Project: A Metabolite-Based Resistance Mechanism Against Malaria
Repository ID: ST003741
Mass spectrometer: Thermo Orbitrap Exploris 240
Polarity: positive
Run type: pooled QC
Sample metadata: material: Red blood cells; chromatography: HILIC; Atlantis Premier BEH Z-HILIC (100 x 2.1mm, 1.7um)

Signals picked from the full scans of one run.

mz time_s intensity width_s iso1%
799.2639 954 1.1e6 45 -
843.6107 954 9.9e5 15 46
889.8220 954 7.8e5 8 -
841.0560 955 2.5e6 68 153
891.2359 955 7.2e5 6 55
799.1581 955 7.2e5 14 55
841.3893 956 6.4e6 88 -
757.5018 956 1.3e6 28 -
890.4112 956 9.9e5 32 -
891.1181 957 1.4e6 38 -
796.7905 957 1.1e6 29 -
840.4439 957 8.8e5 28 -
843.4431 957 7.4e5 13 -
796.9485 959 4.2e6 79 -
757.4518 959 1.5e6 50 -
797.0537 961 5.0e6 77 -
759.4016 963 7.8e5 18 -
840.2769 964 6.5e5 35 -
356.0755 967 1.1e6 8 -
757.2015 974 2.0e6 61 -
799.1589 974 8.4e5 9 -
797.4752 975 9.3e5 42 -
757.3517 976 2.7e6 46 -
757.2515 976 2.4e6 66 -
799.3170 976 1.1e6 42 -
838.9426 976 6.6e5 6 30
721.1924 977 6.4e5 29 -
721.2400 978 7.4e5 6 -
796.8432 980 1.9e6 69 -
757.1015 980 1.2e6 30 -
799.2116 983 1.0e6 10 -
840.3880 985 8.4e5 8 -
840.2214 985 6.4e5 6 -
74.0963 986 4.3e6 59 -
797.3698 986 1.9e6 75 -
797.2644 989 3.6e6 68 -
757.1516 989 1.7e6 46 -
759.5019 989 7.9e5 13 -
721.2879 989 7.2e5 22 -
797.2117 990 4.3e6 127 -
